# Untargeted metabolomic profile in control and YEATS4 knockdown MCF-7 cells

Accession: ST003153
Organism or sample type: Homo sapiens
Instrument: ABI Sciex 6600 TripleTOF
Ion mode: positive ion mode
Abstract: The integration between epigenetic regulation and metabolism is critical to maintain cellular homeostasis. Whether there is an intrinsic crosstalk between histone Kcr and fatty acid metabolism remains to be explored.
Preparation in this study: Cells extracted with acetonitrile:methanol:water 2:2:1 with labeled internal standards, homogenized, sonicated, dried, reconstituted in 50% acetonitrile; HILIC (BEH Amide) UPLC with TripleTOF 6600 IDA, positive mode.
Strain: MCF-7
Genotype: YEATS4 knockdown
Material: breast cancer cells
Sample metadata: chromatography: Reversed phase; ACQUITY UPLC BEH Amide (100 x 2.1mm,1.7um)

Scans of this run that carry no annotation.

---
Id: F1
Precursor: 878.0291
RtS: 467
masses: [70.0687,72.0828,86.0984,136.0779,245.1411,373.2112,520.2657,526.2999,573.8382,574.3534,633.3699,634.3677,689.3998,717.9135,718.4295,746.4443,747.4622,766.8513,767.4586,767.9531,795.9921,799.7435,803.4996,817.2458,817.5030,845.5129,845.7704,846.0156]
heights: [20,36,37,20,26,20,20,20,26,20,48,20,20,100,53,70,34,43,47,20,20,29,20,41,38,20,32,44]

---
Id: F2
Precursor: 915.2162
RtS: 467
masses: [70.0687,86.0958,179.0527,184.0746,308.1042,367.1436,420.1331,583.0657,614.1326,709.9041,712.1226,766.8552,817.2338,915.2195]
heights: [2,1,1,3,26,1,2,4,1,1,100,1,1,5]

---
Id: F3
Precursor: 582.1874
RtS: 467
masses: [44.9154,51.9103,130.0573,177.0462,179.0621,184.0746,209.0620,226.0883,231.0558,250.0970,258.0356,260.0691,265.0471,274.1081,277.7569,288.0794,298.1193,307.0592,308.1116,309.0868,340.0765,355.0915,436.1082,453.1439,484.1383,564.1968,565.1787,582.1871]
heights: [12,12,12,12,12,36,24,12,24,24,12,12,12,12,12,12,12,12,24,24,12,60,36,36,36,24,24,100]

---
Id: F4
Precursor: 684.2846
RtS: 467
masses: [62.0061,66.0860,73.0213,85.0311,121.9156,127.0473,145.0543,163.0640,184.0746,189.9922,203.0644,221.0974,222.0346,222.7765,289.1036,325.1222,328.7611,329.1842,336.0120,337.9985,342.0854,349.7648,350.9275,355.1047,367.1625,429.1075,582.1939,640.1931]
heights: [3,3,3,5,3,3,10,32,5,3,3,3,3,3,10,100,3,3,3,3,5,3,3,5,3,10,8,5]

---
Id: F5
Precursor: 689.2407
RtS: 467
masses: [70.0675,72.0840,104.1117,163.0694,184.0803,243.9763,271.9253,277.2325,296.0652,311.1236,314.1876,323.9171,325.1349,348.0349,367.1490,384.4174,391.6928,391.9515,410.2111,429.1133,454.7399,484.7508,505.9565,509.2589,534.0986,576.0657,684.2214,689.2375]
heights: [8,4,8,4,12,4,4,4,4,4,4,4,8,4,4,4,4,4,4,8,4,4,4,4,4,4,12,100]

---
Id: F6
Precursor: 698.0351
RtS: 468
masses: [69.0781,70.0675,72.0852,153.1012,167.8635,171.1147,172.1125,184.0765,199.1126,212.8217,217.1427,226.1263,280.3369,289.0941,310.1997,340.9945,341.1684,342.1426,359.1682,360.1703,361.1632,369.1498,376.8282,475.2245,504.2951,613.1996,653.3564,689.2523]
heights: [25,75,50,25,25,50,25,25,25,25,25,25,25,25,25,25,25,25,100,25,25,25,25,25,75,50,50,75]

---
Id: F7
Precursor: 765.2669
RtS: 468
masses: [70.0675,136.0779,184.0746,199.1205,206.0291,231.1028,232.1787,242.7289,245.1456,261.0082,309.7617,325.1273,332.2921,339.1752,347.3719,351.2171,358.1408,363.3217,380.4680,390.2145,420.0150,504.3014,519.3333,529.9753,541.2941,562.2491,698.3697,765.2604]
heights: [40,20,100,20,20,40,20,20,20,20,20,20,20,20,20,20,20,20,20,40,20,20,20,20,20,40,40,80]

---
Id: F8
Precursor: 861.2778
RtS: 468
masses: [63.9286,86.0997,136.0762,155.9821,184.0708,185.1707,212.0536,216.2697,245.1147,251.9072,254.2614,263.0807,275.3403,282.7752,294.1917,367.1463,393.8040,403.1937,408.4851,455.0156,463.4210,464.4774,489.2633,502.9610,565.2756,570.0906,732.2216,861.2696]
heights: [26,40,13,13,40,13,13,13,13,13,13,13,13,13,13,26,13,13,13,13,13,13,13,26,13,13,53,100]

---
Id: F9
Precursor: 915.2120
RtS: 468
masses: [70.0698,97.0321,179.0546,184.0841,204.0891,308.0993,583.0759,596.3069,632.1362,637.0500,712.1226,839.1866,861.2160,861.4222,915.2195]
heights: [2,2,2,2,2,22,5,2,4,2,100,2,2,2,4]

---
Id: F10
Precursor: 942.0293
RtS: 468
masses: [70.0675,86.0958,101.0727,184.0727,242.1621,252.0678,254.1180,256.1316,260.8108,266.1395,267.1653,288.1700,308.1042,341.3813,345.1830,347.1911,349.1973,596.3275,613.3284,614.3486,615.3348,633.3416,712.1263,762.4172,872.4456,873.4505,915.5341,921.5226]
heights: [18,12,18,12,6,6,6,6,6,6,6,24,18,6,12,6,6,12,24,12,12,12,100,12,18,12,30,12]

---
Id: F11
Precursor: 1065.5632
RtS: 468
masses: [64.0692,70.0687,184.0803,292.1079,334.7406,619.0427,621.6784,626.6712,633.3522,645.9844,646.2416,646.5311,664.3840,667.0927,667.8152,668.9379,708.3922,717.6349,735.4195,968.0295,978.5345,991.7012,1006.5247,1042.7731,1053.8073,1054.6012,1054.7701,1065.5601]
heights: [17,17,100,17,17,9,9,9,9,9,9,9,9,9,9,9,17,17,17,17,17,17,17,17,17,17,26,35]

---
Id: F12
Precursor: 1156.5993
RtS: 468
masses: [184.0841,197.0713,210.2035,216.9233,230.0529,298.1606,305.7603,308.6842,319.6717,367.1517,496.5957,563.5494,563.8197,567.3190,572.3209,576.6899,585.4844,614.1849,621.3526,622.3900,630.9212,767.3651,777.4068,808.4310,1065.5601,1065.8170,1083.5497,1156.5983]
heights: [9,4,4,4,4,4,4,4,4,13,9,4,4,4,4,4,4,4,4,4,4,4,4,4,9,9,9,100]

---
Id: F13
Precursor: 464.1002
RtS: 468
masses: [136.0682,162.0840,206.0717,234.0694,252.0837,343.0274,464.1055]
heights: [2,3,3,3,100,1,2]

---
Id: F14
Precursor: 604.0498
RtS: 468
masses: [54.0512,136.0649,162.0822,177.0875,184.0691,192.0572,204.0994,206.0778,232.0954,234.0758,251.2967,252.0837,263.1745,314.1879,408.2271,410.0294,426.9883,428.0432,436.1292,446.0968,464.0964,470.1560,490.0071,505.9886,506.3112,507.7320,508.0329,604.0576]
heights: [3,10,3,3,3,3,3,3,3,3,3,100,3,3,3,3,3,3,3,3,7,3,3,3,3,3,3,7]

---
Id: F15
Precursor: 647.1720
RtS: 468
masses: [59.9116,86.1037,98.9870,124.9997,182.9839,184.0786,211.0134,279.9820,308.0676,326.1268,356.3695,379.3892,389.0637,491.3052,492.0999,494.1596,498.3077,501.2264,502.3156,503.8098,504.1126,504.3367,513.0756,518.1111,522.1946,572.1097,609.3019,629.2357]
heights: [2,2,2,5,2,100,2,2,2,2,2,2,5,2,2,2,2,2,2,2,2,2,2,7,2,5,2,2]

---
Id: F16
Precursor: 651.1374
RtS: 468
masses: [70.0664,126.0641,139.1013,184.0767,202.9285,258.9352,288.0726,312.0667,326.0355,344.0432,346.0455,378.0190,384.7816,391.9798,429.0556,442.9648,447.0561,504.1000,518.1208,522.0919,526.6617,570.3195,576.1000,588.1132,588.3723,615.0984,633.1230,651.1390]
heights: [4,2,2,11,2,2,2,4,2,5,4,5,2,2,2,2,2,2,2,16,2,2,5,4,4,2,9,100]

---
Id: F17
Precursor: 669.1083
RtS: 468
masses: [86.0985,129.1055,145.0544,184.0805,206.0697,231.0582,260.9745,265.0656,266.9429,284.0319,288.0797,288.9893,306.0949,308.1219,320.9725,344.0302,362.0161,364.0270,374.0782,377.9835,395.9995,437.0307,522.1111,540.0725,594.0858,623.1938,651.1569,669.0986]
heights: [8,8,4,16,12,4,4,4,12,4,4,8,4,4,12,8,4,8,4,4,31,8,8,12,12,8,20,100]

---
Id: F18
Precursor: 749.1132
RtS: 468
masses: [48.9643,63.0374,70.0676,86.0959,103.0363,136.0665,166.1130,184.0653,193.0322,232.0912,238.8583,271.9812,330.0674,346.0455,359.0994,410.0607,421.1626,428.0432,439.1987,466.2879,468.9866,489.9977,508.0171,524.0943,604.0507,622.0681,651.1318,744.1086]
heights: [2,2,2,5,2,7,5,2,2,10,2,5,2,2,2,5,2,2,2,2,2,7,37,5,100,24,86,27]

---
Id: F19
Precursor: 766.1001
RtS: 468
masses: [70.0640,72.0781,184.0691,233.8480,237.1433,288.8221,291.8008,296.9609,298.1148,330.0725,394.9431,397.2086,430.6961,432.0446,454.8423,472.9637,490.9626,511.9811,513.2443,528.0236,530.0148,536.2678,539.2432,597.8666,626.0317,644.0471,651.1318,668.1211]
heights: [10,5,5,5,5,5,5,5,5,10,10,5,5,15,5,5,15,5,5,5,31,5,5,5,100,51,25,10]

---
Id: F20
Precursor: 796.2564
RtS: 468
masses: [86.0972,184.0786]
heights: [4,100]

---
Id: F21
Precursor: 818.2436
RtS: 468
masses: [70.0699,86.1024,101.0531,104.1119,136.0780,146.9870,159.0956,173.1338,184.0786,206.0636,231.2334,267.7954,268.1750,276.2999,314.1331,377.1724,392.2637,444.0185,462.3420,467.2291,476.3961,490.2093,515.2521,517.2734,635.1616,689.1940,800.2492,818.2474]
heights: [5,2,2,2,2,5,2,2,35,24,2,2,2,2,2,2,2,2,2,2,2,2,2,2,8,3,3,100]

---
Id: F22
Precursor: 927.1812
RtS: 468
masses: [70.0605,71.0758,80.9715,86.0959,98.1067,136.0436,184.0805,206.0616,261.1516,327.0717,363.1882,396.6766,464.0994,541.1998,556.0586,566.3025,597.3341,610.4437,618.4700,621.0100,635.1828,640.5851,664.3630,667.0971,787.1282,805.1626,818.2474,927.1937]
heights: [5,5,5,5,5,5,100,5,9,5,5,5,18,5,5,5,5,5,5,5,5,5,5,5,9,23,27,23]

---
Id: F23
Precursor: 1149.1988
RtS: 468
masses: [184.0767,201.1825,250.1351,275.7932,348.0798,429.2245,446.1028,458.5092,464.0812,524.0686,542.0829,544.4119,581.0422,613.1968,614.1891,622.0295,654.3417,745.0750,764.6316,805.1187,811.4236,824.9707,854.4623,926.7188,926.9540,927.2022,927.4932,946.1053]
heights: [10,5,5,5,10,5,5,5,10,5,10,5,5,10,5,5,5,5,5,5,5,5,5,5,5,10,5,100]

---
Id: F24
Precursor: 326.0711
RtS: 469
masses: [59.0510,76.0411,84.0466,130.0606,136.0370,142.0338,144.8734,145.0680,153.0596,154.0575,165.0803,168.0094,173.0137,174.9898,179.0736,181.0707,181.8431,183.0219,185.0887,187.9735,206.9987,211.0829,217.0001,249.0272,257.0909,267.0439,268.9996,300.0470]
heights: [23,23,100,35,23,23,12,12,23,12,12,12,12,12,12,35,12,35,12,12,35,23,23,23,23,23,23,23]

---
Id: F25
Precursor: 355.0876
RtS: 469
masses: [46.0681,74.0082,76.0227,84.0453,85.0416,92.0060,96.0738,99.0583,113.0398,114.1017,130.0510,131.0449,152.1707,154.0610,163.0480,177.0408,178.0670,179.0491,180.1849,184.0805,206.0596,211.0196,219.0961,226.8033,232.9655,235.0336,239.0277,250.1129]
heights: [17,35,17,17,17,17,17,17,17,17,35,69,17,17,17,100,17,17,17,17,17,17,17,17,17,35,17,17]

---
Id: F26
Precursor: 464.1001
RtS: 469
masses: [136.0649,162.0804,206.0757,234.0694,252.0837,464.0964]
heights: [2,3,2,2,100,2]

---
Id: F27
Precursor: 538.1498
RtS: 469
masses: [49.0204,70.0664,73.0478,129.1071,136.0665,147.0739,148.0658,153.0631,155.0902,159.0797,181.0688,184.7810,185.0504,192.0591,199.0811,206.0737,223.0726,231.0497,234.0694,235.0315,252.0837,265.0382,282.0623,283.0569,409.0965,417.0512,464.0964,538.1473]
heights: [2,2,2,2,2,2,2,2,2,2,4,2,4,6,4,4,2,51,6,2,100,8,4,4,14,4,6,49]

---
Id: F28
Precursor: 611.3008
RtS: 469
masses: [127.8836,129.1039,161.0568,177.0501,184.0824,199.0771,220.1291,221.0893,231.0539,234.0866,265.0428,276.8515,281.0483,282.0623,296.8398,300.0251,305.0582,306.0728,308.1046,309.0896,312.2082,355.0919,356.0883,409.0965,421.1078,475.0964,538.1505,550.1523]
heights: [6,6,6,6,100,6,6,25,13,6,13,6,6,6,6,6,6,6,6,6,6,13,25,13,13,13,25,13]

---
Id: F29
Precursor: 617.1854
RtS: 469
masses: [129.1055,130.0510,177.0389,179.0379,184.0882,191.1332,199.0732,212.9922,215.0152,231.0497,233.0513,234.0522,235.0530,355.0866,356.0936,357.0835,358.0801,359.0834,411.1058,412.1037,413.0971,470.1164,486.1323,487.1275,488.1330,542.1550,599.1594,617.1810]
heights: [7,7,7,14,7,7,7,7,7,11,14,7,7,14,11,40,39,100,11,14,27,14,18,18,54,19,29,95]

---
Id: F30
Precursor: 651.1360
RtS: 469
masses: [168.0094,186.9575,215.0234,231.0475,233.0621,243.0183,274.0944,288.0511,291.6952,312.0641,316.1240,322.0813,328.0280,344.0302,358.0907,359.0860,378.0354,413.0943,465.0475,488.1454,522.0886,542.1680,576.1068,599.1525,617.1705,633.1195,634.0888,651.1390]
heights: [2,1,3,1,1,1,1,1,1,2,1,1,1,4,3,3,3,2,2,3,10,2,3,3,5,9,2,100]

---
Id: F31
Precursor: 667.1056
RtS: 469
masses: [70.0676,154.0122,184.0844,202.7964,203.9087,231.0497,234.2393,288.0678,290.9636,306.0826,318.9639,360.0054,362.0241,375.9806,378.0354,393.9997,431.0520,435.0264,452.6749,463.0101,520.0323,522.1047,538.0494,592.0768,633.1407,649.1072,651.1318,667.1044]
heights: [4,4,2,2,2,8,2,11,4,4,4,8,11,4,6,6,4,11,4,4,4,4,16,15,4,28,31,100]

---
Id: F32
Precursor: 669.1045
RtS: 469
masses: [86.0985,145.0595,184.0805,206.0657,231.0518,234.9819,260.9972,266.9452,274.1200,288.0797,288.9893,306.0826,308.0996,320.9775,330.0317,360.0054,362.0054,363.0195,364.0297,377.9889,395.9911,437.0337,540.0594,592.0768,594.0858,651.0995,667.1080,669.1096]
heights: [2,2,4,2,4,2,2,3,2,3,6,3,2,5,3,2,5,3,5,3,13,5,7,3,7,4,5,100]

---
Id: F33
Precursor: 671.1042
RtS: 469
masses: [199.0593,216.9132,231.0625,268.9443,290.9876,308.1120,322.9621,364.0190,366.0274,395.9995,396.9902,397.9933,413.0143,439.0426,524.0461,540.0692,541.1573,542.0535,542.1680,562.2197,594.0618,596.0605,596.1771,651.0995,653.0985,669.1023,669.3786,671.1068]
heights: [2,2,2,8,4,4,6,6,8,4,4,20,4,6,4,4,4,21,6,4,4,16,4,4,6,14,6,100]

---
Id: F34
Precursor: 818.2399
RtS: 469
masses: [104.1090,136.0649,146.9921,184.0786,206.0636,232.0954,262.1268,290.9996,292.1779,311.1165,330.0725,335.1577,345.1128,367.9389,388.0276,395.1973,410.0408,428.0548,490.0071,508.0202,604.0472,622.0506,635.1686,686.1683,689.1793,744.1086,800.2452,818.2394]
heights: [4,10,4,22,35,4,2,2,2,2,2,2,2,2,2,2,4,4,6,17,64,15,6,4,4,8,4,100]

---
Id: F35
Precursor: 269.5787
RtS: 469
masses: [76.0203,78.0047,84.0493,109.9490,120.9309,130.1120,139.9763,151.0081,152.1536,164.8766,165.0426,166.1404,166.9438,167.8366,168.1408,169.8251,177.2056,178.0503,180.1587,182.7883,195.0508,199.0773,224.9829,231.0435,234.9434,252.1889,255.1412,265.0454]
heights: [50,50,100,50,50,50,50,50,50,43,43,43,43,43,43,43,43,43,43,43,50,50,50,50,100,50,50,50]

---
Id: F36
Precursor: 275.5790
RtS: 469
masses: [44.0513,45.0211,76.0424,80.0485,84.0428,98.9494,130.0527,136.9402,140.0196,142.0541,156.0457,163.1254,170.0193,177.7804,179.0494,183.0982,184.8576,185.0430,187.8273,188.1472,189.0002,190.0702,195.8957,198.9088,205.9832,212.0848,249.2848,258.0972]
heights: [25,25,25,25,100,25,50,50,50,25,25,25,25,25,25,21,21,21,21,21,21,21,25,25,25,25,25,50]

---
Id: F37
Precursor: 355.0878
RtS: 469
masses: [44.0504,71.0723,84.0828,84.9691,86.0986,107.0957,107.9993,113.0355,116.0587,122.9889,130.0592,131.0531,131.9992,140.9958,143.0592,155.9175,162.0216,163.0464,163.9557,167.9386,171.9489,177.0372,177.7804,178.0841,184.0827,198.0733,198.8771,235.0318]
heights: [15,15,15,15,15,15,15,15,15,15,15,59,15,15,15,15,15,30,15,15,15,100,15,15,15,15,15,44]

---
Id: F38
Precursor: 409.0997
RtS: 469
masses: [59.0295,84.0467,96.9313,131.0499,141.1360,164.1501,169.8197,174.9212,184.0846,194.2058,199.0773,222.1922,231.0521,235.0339,243.0536,259.8137,267.7567,275.7656,284.3283,285.2296,312.0645,312.7675,312.9341,332.8029,349.6657,366.2295,370.9214,402.3767]
heights: [20,20,20,20,20,20,20,20,40,20,40,20,100,20,20,20,20,20,20,20,20,20,20,20,20,20,20,40]

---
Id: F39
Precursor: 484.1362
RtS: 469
masses: [76.0804,128.9859,130.0559,131.0483,131.9960,143.0491,145.0665,147.0809,161.0446,162.0270,177.0354,179.0512,199.0754,209.0076,211.0260,217.0149,231.0499,235.0275,243.0492,257.0889,265.0454,274.1180,288.0777,306.0880,355.0897,409.1055,421.0996,484.1394]
heights: [3,3,16,8,3,3,3,3,3,3,38,10,8,20,24,5,42,50,3,6,3,3,3,5,100,20,6,9]

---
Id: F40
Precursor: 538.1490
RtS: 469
masses: [130.0527,130.1649,131.0515,145.0597,147.0724,153.0755,177.0410,179.0625,199.0813,209.0097,211.0341,231.0521,235.0253,256.1052,265.0431,281.0746,282.0627,283.0620,306.0855,308.1049,322.0640,340.0773,355.0844,409.0999,416.0564,417.0345,505.1172,538.1512]
heights: [7,3,10,3,3,7,7,7,10,7,7,100,10,7,14,7,7,7,7,7,7,7,26,42,10,7,10,46]

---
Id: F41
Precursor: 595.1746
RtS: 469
masses: [66.0610,123.8930,159.0054,162.0681,181.0747,183.0240,184.0827,222.9827,231.0457,236.0023,253.0981,256.0894,258.9174,263.3299,264.2520,265.0385,266.3007,275.9570,288.0801,290.0729,304.2883,311.0376,391.0904,409.0942,466.1216,520.1611,538.1642,595.1729]
heights: [5,5,5,5,11,5,5,5,5,5,5,11,5,5,5,5,5,5,37,5,5,5,16,11,39,11,11,100]

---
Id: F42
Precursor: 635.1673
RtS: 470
masses: [233.0108,278.0902,279.0731,296.0949,362.0593,377.0746,449.0944,488.1118,506.1189,542.1131,560.1263,617.1504,618.1667,633.1910,635.1694]
heights: [1,1,1,1,5,2,1,1,23,1,1,4,1,1,100]

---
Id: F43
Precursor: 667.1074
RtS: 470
masses: [145.0512,173.9616,184.0750,211.7963,222.0979,231.0649,232.9808,268.8271,270.9974,278.7562,287.7224,288.0706,290.9664,360.0192,362.0192,377.0610,394.0002,435.0298,506.1189,538.0632,592.0775,606.0945,614.7925,617.1608,633.1946,635.1765,649.1009,667.1016]
heights: [5,5,5,3,3,5,3,3,3,3,3,8,5,8,8,5,8,8,49,16,8,5,5,5,5,100,13,77]

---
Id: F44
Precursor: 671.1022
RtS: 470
masses: [184.0808,209.1031,227.0746,231.0585,232.0551,233.0580,236.9813,260.0131,274.1064,290.9879,302.9855,322.9549,364.0248,366.0117,397.9909,413.0234,438.0190,439.0284,467.0201,542.0509,542.1523,596.0612,596.1779,649.0829,653.0921,653.2070,667.1161,671.1076]
heights: [2,2,2,4,2,2,2,2,4,4,4,7,4,7,17,4,4,5,5,11,7,10,4,4,5,4,5,100]

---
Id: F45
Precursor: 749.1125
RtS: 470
masses: [70.0488,131.1207,136.0765,184.0750,205.1087,284.1151,322.9524,329.9785,339.6834,346.0329,356.2426,365.1760,392.1445,397.9881,447.2052,472.1272,521.8773,522.0861,529.7889,533.0740,534.1389,535.2340,538.0990,541.1580,633.1238,651.1362,671.1003,671.2205]
heights: [2,2,2,2,2,2,2,2,2,2,2,2,2,7,3,2,2,3,2,3,2,2,2,2,3,100,10,3]

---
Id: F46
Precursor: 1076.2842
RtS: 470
masses: [138.1698,170.0963,184.0750,204.0936,218.8219,327.1890,331.2613,333.9448,354.3221,356.0728,361.1560,389.0060,409.4638,410.1266,415.8730,424.4343,484.1147,487.8355,511.2188,512.6529,516.0442,613.1837,651.1362,654.0370,660.6055,668.8813,972.0280,1076.2692]
heights: [3,3,3,3,3,3,3,3,3,3,7,3,3,3,3,3,7,3,3,3,3,100,30,3,3,3,7,7]

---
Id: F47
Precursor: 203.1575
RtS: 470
masses: [46.0662,70.0677,71.0629,72.0842,88.0895,97.0808,115.0918,116.0754,158.1383,203.1611]
heights: [12,100,22,10,15,1,1,7,8,1]

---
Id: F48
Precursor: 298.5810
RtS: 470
masses: [61.0132,70.0665,71.0652,72.0830,76.0216,80.0498,84.0454,85.0249,88.0895,109.0563,115.0842,116.0723,130.0543,136.0683,142.0574,145.0140,149.1659,153.1311,158.1330,174.1155,210.1673,211.0892,212.0520,213.0724,218.8551,221.7462,257.0867,258.7162]
heights: [10,100,20,20,10,10,30,10,20,30,10,20,10,30,20,10,10,10,20,10,10,10,10,10,10,10,40,10]

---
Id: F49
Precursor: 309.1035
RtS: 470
masses: [58.9960,76.0216,77.0284,84.0467,85.0508,97.0296,102.0601,116.0163,117.0160,118.0108,126.0564,130.0527,131.0596,132.0315,133.9911,142.0356,143.0356,144.0206,145.0174,162.0270,163.0303,171.0361,179.0588,180.0625,181.0539,199.0674,203.9912,231.0542]
heights: [15,100,15,98,40,10,10,20,15,10,10,26,15,10,10,20,15,10,10,20,20,10,10,10,10,10,10,10]

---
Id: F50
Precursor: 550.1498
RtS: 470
masses: [104.1134,136.0454,160.7968,163.0249,170.0725,177.0372,178.7824,179.7798,184.0770,186.0576,199.9766,201.9650,211.0770,214.1014,221.0979,231.0521,235.0231,243.0624,245.0867,257.0799,271.0275,306.0781,318.0663,346.0695,367.1499,421.1025,475.1154,550.1431]
heights: [29,14,7,7,7,100,7,7,14,7,7,7,14,7,14,29,14,22,14,14,14,14,14,14,36,57,36,22]

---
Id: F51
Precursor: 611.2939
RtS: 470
masses: [65.9046,77.0038,85.0974,119.0283,125.0045,136.0487,175.0216,177.0410,184.0827,204.0896,222.0896,231.0521,235.1869,243.0558,271.0136,281.0628,283.8996,286.9529,288.0586,291.0838,305.0291,306.1027,355.0791,356.0675,421.1112,465.3967,475.1245,550.1431]
heights: [5,5,5,10,5,5,5,26,100,5,5,10,5,5,5,5,5,5,5,5,5,5,10,10,10,10,10,10]
